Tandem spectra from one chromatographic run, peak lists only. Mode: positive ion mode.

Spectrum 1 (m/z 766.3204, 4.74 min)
Ion m/z|I(rel)
180.102|31.03
213.134|5.71
241.138|13.27
243.147|7.35
264.096|5.71
285.115|10.41
289.166|10.00
297.123|16.32
298.152|5.92
299.143|100.00
299.185|5.92
300.140|15.52
301.157|25.32
302.157|6.94
303.170|25.51
304.137|7.96
304.178|8.57
358.279|6.73
399.461|6.12
414.481|7.55
464.225|17.14
465.184|5.71
466.223|6.33
475.169|44.09
476.179|43.07
477.188|15.10
479.199|13.06
588.795|6.33
590.313|5.71
634.675|7.14
640.252|21.84
642.266|9.80
703.581|6.33
749.599|6.73
763.324|11.22
764.471|6.12

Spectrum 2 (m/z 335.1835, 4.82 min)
Ion m/z|I(rel)
116.074|50.83
138.072|47.53
139.149|57.37
175.149|34.42
176.066|37.70
179.012|29.52
240.050|32.79
245.107|26.22
252.942|26.22
259.240|49.17
271.049|27.88
271.878|31.15
272.132|40.99
283.058|37.70
296.121|31.15
303.175|75.39
313.208|29.52
327.191|60.64
329.906|29.52
331.210|100.00

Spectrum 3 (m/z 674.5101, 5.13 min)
Ion m/z|I(rel)
98.100|38.99
116.078|69.48
118.091|37.28
136.076|40.67
141.014|42.38
144.993|38.99
152.889|42.38
192.099|37.28
217.110|35.60
221.094|40.67
252.078|38.99
277.099|52.54
299.133|67.77
308.003|52.54
318.163|35.60
347.127|35.60
385.237|33.89
387.032|45.75
404.125|55.91
436.367|35.60
455.059|37.28
457.708|33.89
479.089|37.28
480.556|33.89
484.113|35.60
486.955|33.89
495.828|33.89
510.993|57.62
574.006|37.28
582.489|38.99
618.484|50.83
631.065|42.38
641.353|35.60
656.376|38.99
657.469|64.40
674.515|100.00

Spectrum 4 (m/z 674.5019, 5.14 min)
Ion m/z|I(rel)
97.027|50.00
112.996|75.00
115.071|59.08
133.975|75.00
176.136|63.62
203.058|52.29
224.845|52.29
234.946|52.29
263.013|77.29
273.014|100.00
291.227|52.29
350.059|50.00
355.269|70.46
359.253|52.29
367.126|54.54
374.091|70.46
389.282|52.29
397.844|50.00
422.193|61.38
427.014|54.54
437.358|68.16
444.540|84.08
460.169|84.08
466.254|54.54
502.411|61.38
505.333|61.38
524.103|56.84
548.967|56.84
565.988|50.00
572.104|63.62
596.745|50.00
604.964|63.62
616.154|50.00
617.661|52.29
636.701|50.00
674.493|72.71

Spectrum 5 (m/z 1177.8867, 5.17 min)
Ion m/z|I(rel)
175.150|2.05
195.140|2.07
275.203|2.36
339.270|2.98
357.281|100.00
358.284|24.88
359.286|3.64
375.291|9.64
376.294|2.53
785.593|29.30
786.598|15.17
787.599|4.11

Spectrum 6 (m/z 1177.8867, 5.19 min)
Ion m/z|I(rel)
339.271|3.56
357.281|100.00
358.284|26.12
359.287|3.90
375.292|9.69
376.294|2.71
785.595|30.05
786.598|16.04
787.599|4.04

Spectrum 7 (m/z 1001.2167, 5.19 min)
Ion m/z|I(rel)
175.152|6.13
215.179|5.83
357.281|100.00
358.282|33.25
359.292|4.91
413.234|8.31
415.283|53.91
416.287|10.78
431.247|27.81
432.252|7.22
433.290|14.60
434.297|4.45
449.260|62.79
450.266|21.29
467.266|7.35
599.415|5.64
611.431|24.39
611.929|11.57
612.430|8.31
777.554|7.51
786.548|11.83
787.057|7.88
787.528|9.30
788.530|4.48
795.560|14.79
796.068|16.48
796.562|13.51
804.566|23.93
805.071|32.57
805.535|18.55
806.064|8.67
806.532|8.67
807.583|5.93
823.538|6.33
841.554|9.03
842.550|5.34

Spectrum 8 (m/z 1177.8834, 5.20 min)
Ion m/z|I(rel)
175.149|2.81
201.167|3.45
243.214|2.12
275.201|3.34
339.268|5.08
357.281|100.00
358.283|30.08
359.284|4.38
375.290|13.09
376.297|4.07
393.297|2.52
785.516|2.19
785.593|38.53
786.597|19.19
787.600|5.24

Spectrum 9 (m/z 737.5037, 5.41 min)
Ion m/z|I(rel)
180.083|1.21
184.076|1.73
242.985|0.99
255.142|1.25
299.136|0.77
324.806|0.81
352.281|0.99
360.033|0.85
374.847|1.03
378.958|1.18
402.357|1.03
431.048|1.03
478.402|0.85
491.034|1.10
509.203|1.62
533.151|1.14
541.020|1.03
557.132|0.81
583.209|0.99
589.443|0.96
590.797|1.14
593.397|0.99
626.245|1.03
629.009|0.85
631.704|1.43
635.698|1.14
666.409|1.14
679.338|0.85
693.980|0.96
713.609|1.21
713.963|1.10
716.963|1.10
732.112|1.25
734.888|1.03
735.497|1.36
737.504|100.00

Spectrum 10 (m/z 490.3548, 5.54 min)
Ion m/z|I(rel)
85.026|6.08
91.049|6.63
95.049|4.97
119.084|4.05
145.050|5.16
161.129|4.42
177.119|7.00
184.078|5.34
189.008|4.24
203.052|4.42
221.909|4.79
283.073|4.24
285.279|8.47
288.009|6.63
295.042|4.61
299.147|7.00
336.936|4.05
342.093|4.97
344.177|4.42
366.008|5.34
378.132|4.05
401.171|7.92
419.174|15.65
421.122|7.55
430.246|7.00
436.974|5.71
437.185|18.04
438.190|4.97
442.194|15.10
442.750|5.89
453.815|5.16
461.134|6.63
471.238|5.16
477.160|8.11
488.762|6.81
490.357|100.00

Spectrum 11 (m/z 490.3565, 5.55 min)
Ion m/z|I(rel)
75.025|5.84
121.103|13.68
123.084|6.34
129.138|4.51
130.055|5.34
161.136|5.01
164.092|5.34
210.045|3.84
225.046|5.18
244.769|4.51
245.983|4.17
251.076|4.51
258.962|3.84
273.103|3.84
274.114|3.84
274.819|5.01
295.016|4.17
299.149|3.84
305.979|5.68
329.274|5.34
357.264|4.34
387.173|3.84
389.149|4.68
419.185|9.18
420.182|5.34
427.843|6.51
430.377|5.51
437.192|7.01
440.955|4.01
442.226|4.68
443.206|5.01
451.799|4.34
485.141|5.84
487.282|6.34
488.298|11.35
490.355|100.00

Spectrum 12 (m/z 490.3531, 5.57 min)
Ion m/z|I(rel)
79.054|7.21
81.068|5.90
83.085|5.68
86.097|5.46
91.056|5.24
95.087|7.86
122.008|7.21
140.066|6.11
175.155|5.90
178.055|5.46
225.101|6.11
247.072|9.17
273.165|5.24
281.149|6.33
288.873|5.24
293.821|6.55
299.142|8.95
306.888|7.42
310.316|6.33
356.141|7.64
362.989|6.11
368.287|6.77
376.914|7.42
385.135|6.99
387.024|5.46
391.090|5.68
397.001|6.11
435.012|5.46
435.171|8.51
435.243|6.11
437.194|16.81
458.008|6.55
459.013|5.90
460.208|6.99
487.348|12.88
490.348|100.00

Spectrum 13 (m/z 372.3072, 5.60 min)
Ion m/z|I(rel)
85.028|100.00
85.095|19.99
97.061|20.83
114.090|24.16
126.092|24.16
149.059|24.16
151.072|21.67
157.015|24.16
159.984|23.34
170.904|19.99
172.986|30.83
229.930|16.66
260.153|18.33
290.828|20.83
294.925|19.99
306.014|29.17
307.984|18.33
313.228|19.17
314.204|21.67
318.993|19.99
319.181|17.49
325.213|18.33
326.105|23.34
332.971|24.16
343.041|25.82
348.206|26.66
349.010|23.34
351.114|19.17
353.328|19.17
354.290|18.33
360.010|65.00
367.363|23.34
370.156|27.49
370.217|32.50
370.278|21.67
370.306|19.99

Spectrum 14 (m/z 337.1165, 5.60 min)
Ion m/z|I(rel)
92.990|94.61
99.981|54.06
117.994|67.56
137.059|86.50
141.128|75.67
149.054|75.67
160.014|64.89
163.150|70.28
169.033|70.28
172.066|56.78
195.044|94.61
200.001|48.64
202.968|81.06
230.843|83.78
235.141|54.06
236.880|51.36
239.068|51.36
278.887|70.28
278.944|43.25
284.037|62.17
296.983|64.89
303.137|100.00
308.749|59.45
313.193|43.25
313.244|75.67
317.108|70.28
322.305|51.36
329.201|64.89
331.232|81.06

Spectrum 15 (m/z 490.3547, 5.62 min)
Ion m/z|I(rel)
85.026|12.00
93.070|8.00
105.069|6.25
119.086|6.50
139.072|9.50
146.114|8.25
174.015|6.50
181.109|8.00
184.077|19.25
199.039|5.75
203.179|6.75
213.962|5.75
285.122|8.75
301.126|6.75
308.115|6.50
314.028|5.50
322.354|7.00
336.130|6.25
383.154|5.75
401.179|6.00
401.299|7.75
410.415|6.75
419.178|19.49
427.216|6.75
437.175|8.25
440.001|6.25
444.020|11.00
451.992|6.25
460.972|6.00
461.215|5.75
465.198|5.75
469.522|9.00
482.110|7.50
487.363|6.50
488.336|11.50
490.354|100.00

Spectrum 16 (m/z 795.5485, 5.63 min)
Ion m/z|I(rel)
86.095|6.99
118.970|9.58
135.119|5.70
158.972|8.81
201.131|5.96
211.144|11.40
234.892|5.96
240.060|6.74
244.957|5.96
278.884|5.70
295.014|5.44
323.054|5.96
324.104|6.22
382.903|7.51
458.299|7.51
475.167|6.48
495.187|5.96
581.081|6.74
587.006|5.70
594.514|13.48
638.784|6.48
664.009|6.48
677.673|5.44
722.172|6.22
729.973|6.48
730.856|5.44
732.110|5.44
734.750|5.70
743.453|5.96
760.464|6.22
766.992|6.74
771.467|5.44
790.155|5.44
792.235|8.29
793.321|5.44
795.545|100.00

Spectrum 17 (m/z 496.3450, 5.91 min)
Ion m/z|I(rel)
86.099|5.13
88.041|5.38
95.085|2.81
104.096|2.07
124.998|5.13
162.945|2.73
175.030|2.07
184.074|100.00
185.079|5.95
191.092|2.15
197.985|2.32
268.964|2.40
296.953|2.65
322.061|2.89
322.190|2.48
322.353|2.81
330.673|2.40
340.361|2.07
343.100|2.56
355.234|3.47
435.062|2.15
439.175|2.07
464.051|2.15
478.330|4.14
479.170|2.81
480.264|5.04
480.345|3.14
494.316|3.31
494.807|2.56
496.341|26.39

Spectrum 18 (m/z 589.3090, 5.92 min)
Ion m/z|I(rel)
164.926|4.64
180.104|45.85
180.187|4.97
181.109|13.90
192.147|5.13
196.101|4.80
225.107|6.95
242.295|5.13
257.140|4.80
258.012|4.64
266.990|4.31
269.085|4.64
271.144|18.54
273.128|4.64
273.154|4.97
285.122|8.28
291.173|5.96
297.126|9.94
299.105|12.08
299.141|100.00
300.147|20.86
301.160|66.21
302.160|6.29
303.173|29.47
304.174|5.13
343.155|5.30
343.171|5.30
428.219|8.78
460.247|4.80
464.219|15.89
465.223|16.22
466.234|16.88
523.543|5.80
587.287|5.63
587.784|4.80
589.307|23.84

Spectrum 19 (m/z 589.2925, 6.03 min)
Ion m/z|I(rel)
122.053|3.47
124.075|6.55
180.101|35.64
194.089|3.18
197.110|4.91
211.084|3.47
211.122|4.24
212.128|3.27
214.043|5.40
216.131|3.76
227.150|2.89
239.131|3.18
254.121|4.05
259.147|5.78
271.146|5.59
273.159|5.40
284.118|3.37
297.125|4.05
299.087|5.69
299.141|99.22
300.144|22.83
301.156|100.00
302.159|12.24
303.132|3.27
303.171|37.08
304.175|10.50
464.180|3.08
464.224|16.66
465.251|3.56
466.236|14.36
467.233|4.05
540.547|3.95
549.774|4.53
555.504|2.99
556.600|2.89
587.282|5.01

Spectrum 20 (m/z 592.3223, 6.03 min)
Ion m/z|I(rel)
124.075|6.79
167.091|3.67
180.105|30.25
210.095|6.12
210.127|3.23
214.152|6.01
258.138|3.67
259.148|4.67
271.141|4.90
273.160|7.68
299.140|26.37
300.101|3.56
300.143|7.23
301.157|100.00
301.231|3.67
302.161|25.68
303.112|3.67
303.174|39.72
304.177|6.79
332.182|3.11
343.175|11.68
344.169|5.45
364.168|3.56
390.116|3.78
464.227|9.12
466.196|6.01
466.237|12.35
467.238|3.34
483.551|4.00
551.029|3.56
571.356|5.34
589.305|13.57
590.236|3.23
590.299|4.67
590.349|5.00
592.326|6.23

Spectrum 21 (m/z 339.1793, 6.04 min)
Ion m/z|I(rel)
129.065|5.13
155.027|5.13
161.030|7.12
218.038|5.98
225.150|4.56
228.058|12.54
235.129|5.41
253.071|5.41
270.907|5.41
281.018|6.56
286.070|5.70
292.109|7.12
295.250|5.70
307.137|6.56
309.030|6.56
316.841|7.41
317.140|4.84
317.169|7.12
323.247|4.56
337.046|10.83
337.108|100.00
339.183|5.13

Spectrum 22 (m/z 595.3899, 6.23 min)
Ion m/z|I(rel)
144.068|7.39
149.025|7.17
177.983|7.59
181.102|4.85
184.075|4.85
204.103|5.06
229.192|4.64
234.105|5.48
236.031|4.85
242.288|7.39
243.126|5.48
273.160|5.48
283.022|4.64
297.931|6.12
300.091|5.48
301.139|4.64
301.163|12.02
302.159|10.97
306.191|7.39
313.149|6.12
339.289|9.28
361.212|10.34
381.999|5.91
438.897|4.85
464.897|4.85
475.168|5.48
509.277|5.27
510.268|5.27
514.335|4.85
521.201|4.85
534.289|5.91
534.785|6.12
551.724|5.70
592.245|5.06
592.287|6.54
595.385|100.00

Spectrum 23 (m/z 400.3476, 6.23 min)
Ion m/z|I(rel)
85.028|27.17
85.103|3.11
95.082|3.41
115.090|3.41
118.002|3.26
122.007|3.11
143.010|5.59
171.047|5.28
213.049|2.80
216.936|4.04
221.228|3.57
239.237|4.35
241.108|4.19
248.109|4.35
257.187|3.73
268.108|2.95
269.943|2.64
275.302|6.21
280.896|3.11
283.269|4.50
300.137|6.37
317.200|2.64
337.210|3.73
339.144|2.64
341.167|3.26
341.277|7.61
342.277|3.73
349.883|4.81
356.920|4.35
367.304|3.26
369.828|2.48
379.084|2.64
382.340|6.83
398.200|2.80
398.327|14.75
400.344|100.00

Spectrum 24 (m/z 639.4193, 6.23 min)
Ion m/z|I(rel)
89.060|3.45
163.900|2.92
163.951|2.65
193.192|3.71
195.035|2.65
199.103|3.45
230.156|3.18
243.126|2.65
263.123|3.85
282.950|4.64
287.153|5.70
291.254|2.65
296.957|5.83
326.178|3.98
371.196|5.30
371.869|3.31
397.205|2.52
400.126|3.05
411.232|4.24
419.896|4.38
423.652|3.31
431.480|4.24
467.226|2.92
477.239|3.45
509.154|3.31
518.321|2.52
529.009|3.58
553.312|5.83
554.289|7.56
571.699|4.11
577.480|3.18
581.335|2.65
586.502|6.50
599.214|4.78
602.276|3.98
639.413|100.00

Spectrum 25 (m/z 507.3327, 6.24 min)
Ion m/z|I(rel)
111.119|3.44
121.098|3.29
134.089|2.84
135.123|5.09
142.025|18.41
142.062|5.54
147.074|3.74
155.013|5.09
155.071|4.79
161.132|2.99
182.932|3.44
191.182|3.14
197.979|3.59
202.078|4.49
215.144|4.64
215.176|2.84
226.939|2.99
260.248|3.44
266.928|3.89
293.035|2.99
294.051|2.99
369.251|3.44
369.358|6.44
370.363|4.49
376.094|4.19
379.162|4.34
386.178|3.74
420.197|2.84
421.219|5.09
422.228|6.59
445.476|3.44
453.556|3.59
460.775|3.44
462.091|2.99
472.039|4.94
507.333|100.00

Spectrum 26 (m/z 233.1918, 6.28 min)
Ion m/z|I(rel)
99.987|63.63
116.969|65.88
118.004|63.63
129.073|50.00
130.081|54.56
133.101|36.37
133.970|77.26
163.106|36.37
187.117|36.37
194.954|88.63
201.133|45.44
213.087|43.19
217.136|63.63
217.162|100.00
218.151|45.44

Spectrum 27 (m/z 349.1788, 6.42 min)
Ion m/z|I(rel)
76.021|7.43
140.987|8.86
189.166|6.29
205.155|10.57
210.975|6.57
220.938|7.71
252.998|4.86
254.254|6.29
257.168|5.43
258.843|6.57
259.203|8.29
286.118|5.71
289.101|9.43
306.929|5.71
315.189|6.00
315.950|8.29
326.748|4.86
342.874|6.29
347.229|9.72
349.180|100.00

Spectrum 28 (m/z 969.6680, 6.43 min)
Ion m/z|I(rel)
134.022|12.07
140.072|6.21
162.080|9.31
225.028|7.24
251.008|6.55
257.128|6.21
293.111|6.55
294.898|10.00
298.208|10.00
316.205|11.38
338.937|7.59
339.180|10.35
427.749|6.90
441.030|7.93
458.123|8.62
460.243|7.93
554.287|7.93
578.880|7.59
603.062|9.66
623.257|7.24
644.243|10.69
682.313|6.90
743.151|6.90
748.996|7.24
775.406|6.55
785.441|7.24
797.336|6.55
821.314|7.24
863.008|9.31
867.079|8.62
881.701|8.62
925.236|6.55
945.498|8.97
966.110|6.55
967.584|8.62
969.660|100.00

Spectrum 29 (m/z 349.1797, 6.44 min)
Ion m/z|I(rel)
80.947|5.80
93.033|10.72
149.047|4.93
152.101|8.12
161.135|7.24
163.043|5.22
209.039|5.51
220.944|13.62
223.876|8.70
248.923|4.93
250.980|6.38
251.023|7.24
275.155|9.86
283.960|8.70
301.076|9.86
302.702|8.98
328.135|5.80
349.181|100.00

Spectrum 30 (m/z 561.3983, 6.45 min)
Ion m/z|I(rel)
84.083|5.28
118.000|6.83
133.976|4.97
140.093|8.70
147.047|5.59
197.082|9.01
210.967|7.45
213.750|5.59
266.028|4.97
276.999|10.87
280.036|5.28
287.172|5.28
308.943|5.90
365.318|8.39
371.173|5.59
389.043|8.39
399.030|6.21
419.321|5.59
424.885|5.59
430.919|5.28
457.291|5.90
479.243|8.07
499.729|7.45
501.336|5.90
513.068|5.59
517.015|6.21
517.301|6.21
533.043|7.14
536.015|5.59
538.944|8.39
539.578|12.42
546.364|5.59
557.551|8.07
558.288|6.21
559.301|6.21
561.401|100.00

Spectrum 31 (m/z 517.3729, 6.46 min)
Ion m/z|I(rel)
99.986|6.95
154.926|6.25
160.121|7.29
184.073|14.93
203.990|6.95
218.923|6.60
225.079|5.90
230.133|5.90
233.021|11.11
268.990|9.38
273.297|6.95
289.004|6.95
332.234|8.68
342.911|6.60
348.388|8.68
380.839|8.68
415.151|7.64
441.154|6.60
450.239|10.42
455.167|6.25
459.250|11.11
466.752|11.11
471.028|7.64
471.257|6.95
472.463|7.64
475.248|6.60
478.256|7.98
481.169|7.98
496.322|10.42
499.288|9.38
502.333|11.80
504.653|7.29
508.572|9.03
514.304|9.03
515.347|6.95
517.375|100.00

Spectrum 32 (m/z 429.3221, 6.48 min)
Ion m/z|I(rel)
85.028|6.73
101.069|4.26
125.097|2.61
151.079|5.77
168.989|2.75
183.100|2.33
184.987|3.02
204.992|5.08
220.024|4.53
223.072|2.75
228.228|2.20
233.177|3.02
236.095|3.71
256.971|3.85
310.273|2.75
321.198|2.75
325.165|2.33
326.270|2.75
326.680|5.08
327.183|3.02
331.217|4.39
346.869|3.02
355.916|3.71
365.424|4.94
374.235|2.75
380.905|2.88
405.000|3.02
407.045|4.39
408.147|2.88
415.205|3.30
426.011|2.47
426.357|4.81
427.297|2.75
427.327|3.98
427.369|17.31
429.325|100.00

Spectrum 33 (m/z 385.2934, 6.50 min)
Ion m/z|I(rel)
84.085|9.61
113.058|5.22
133.091|5.77
135.120|4.94
138.038|6.32
165.091|7.14
165.991|7.97
242.911|4.39
315.943|4.39
329.148|8.24
335.193|5.49
338.309|4.67
347.910|8.51
354.801|4.67
360.250|5.22
362.118|5.77
385.295|100.00

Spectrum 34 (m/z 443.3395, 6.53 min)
Ion m/z|I(rel)
85.021|4.05
122.077|4.81
130.052|4.81
153.130|7.59
165.093|31.40
166.097|5.57
173.028|6.08
183.043|5.06
183.096|6.84
239.010|6.33
259.140|5.32
264.965|4.30
289.865|9.62
301.146|4.81
356.128|4.30
361.194|5.32
368.452|7.09
371.286|5.82
404.831|6.58
420.319|5.82
441.317|8.86
443.334|100.00

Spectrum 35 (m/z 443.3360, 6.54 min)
Ion m/z|I(rel)
103.041|3.82
136.080|4.94
145.064|4.94
151.096|5.39
159.121|6.74
165.093|39.99
166.996|4.50
172.097|4.04
211.888|5.17
227.986|6.07
230.061|7.64
248.905|4.94
277.730|6.52
295.021|5.84
299.139|4.72
300.891|4.72
322.047|5.39
359.253|7.87
361.141|6.29
363.083|5.62
375.278|6.29
376.020|5.39
376.051|5.39
376.913|4.72
377.005|4.94
379.749|5.39
382.022|6.96
400.701|8.99
412.198|6.74
425.766|5.84
427.352|5.17
432.789|4.72
440.357|4.94
441.233|6.07
441.363|4.72
443.337|100.00

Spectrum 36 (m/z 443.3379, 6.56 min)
Ion m/z|I(rel)
95.923|4.61
100.075|6.92
149.815|6.92
165.089|20.96
179.064|4.61
194.935|4.40
228.092|6.92
240.972|3.98
259.113|3.35
267.266|3.78
298.962|6.08
301.146|5.24
337.109|4.19
341.231|3.98
342.322|5.45
354.203|6.08
354.912|5.45
372.124|9.01
375.983|5.66
388.868|5.03
390.773|3.98
393.313|6.71
408.763|4.19
417.973|3.78
418.790|3.78
426.197|3.56
441.230|3.35
443.339|100.00

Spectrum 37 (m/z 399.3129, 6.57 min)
Ion m/z|I(rel)
85.029|19.10
85.099|3.49
115.958|2.66
123.028|5.81
151.990|3.82
159.005|4.98
215.092|3.32
221.051|4.15
229.111|3.16
247.207|3.32
249.082|3.49
264.930|3.66
296.292|4.32
311.240|4.65
318.997|6.15
322.040|5.65
324.871|3.32
340.225|2.82
357.250|4.49
379.172|2.82
379.330|2.66
383.229|2.99
397.311|4.98
397.369|4.98
399.311|100.00

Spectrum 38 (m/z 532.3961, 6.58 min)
Ion m/z|I(rel)
104.109|11.31
108.056|9.96
120.968|7.69
122.064|9.96
159.118|12.67
164.011|14.93
175.122|14.03
186.993|10.86
198.880|7.69
204.108|13.12
210.989|14.48
213.091|9.96
239.146|10.86
253.032|7.24
299.137|12.21
327.291|9.50
338.182|9.05
338.969|14.03
339.005|14.48
355.252|14.93
381.186|8.60
431.265|7.24
443.059|8.14
457.190|7.69
473.260|16.29
484.811|16.29
487.504|10.41
489.065|10.86
490.018|10.86
495.816|8.60
507.078|14.48
513.975|12.67
516.202|15.84
530.140|11.76
530.394|10.41
532.392|100.00

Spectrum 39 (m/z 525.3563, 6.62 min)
Ion m/z|I(rel)
95.086|5.18
104.105|5.72
106.053|9.27
133.084|6.54
155.145|5.18
175.133|5.45
182.085|6.81
184.075|9.54
199.002|6.54
202.131|6.27
204.930|6.54
242.076|5.72
264.241|5.18
267.273|5.99
300.923|7.63
301.135|5.45
303.151|5.99
341.302|52.88
346.037|6.81
348.963|6.81
354.251|8.17
354.313|9.54
368.387|6.54
392.050|5.99
421.277|25.61
422.268|7.90
460.014|8.72
462.190|5.45
480.302|5.45
507.857|6.54
508.304|7.63
510.789|5.45
522.369|12.26
522.603|5.72
523.318|6.81
525.351|100.00

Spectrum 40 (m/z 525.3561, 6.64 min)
Ion m/z|I(rel)
88.041|5.09
89.047|5.70
95.085|8.35
97.099|5.91
101.099|6.93
106.052|8.76
122.865|6.93
133.088|5.29
183.010|5.70
184.073|13.23
208.105|6.52
233.176|10.39
239.018|6.93
239.243|5.29
244.932|6.31
337.222|5.91
339.297|12.83
341.305|48.68
342.135|4.89
342.169|6.11
342.318|23.01
353.282|5.29
354.254|7.74
401.932|5.29
412.963|5.29
421.277|8.55
422.267|5.70
432.206|6.93
449.478|6.11
463.475|8.96
500.772|8.35
514.339|7.13
522.353|8.76
522.802|5.70
523.352|8.76
525.354|100.00

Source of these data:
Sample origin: Homo sapiens
Acquired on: impact
Run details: clinical group: healthy; method: C18 reverse phase, ESI positive, Maxis Impact HD; time: day 0; material: feces; extract: ethanol-water (9:1)
Data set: Malawi Legume Study
Keywords: Stool, metabolomics
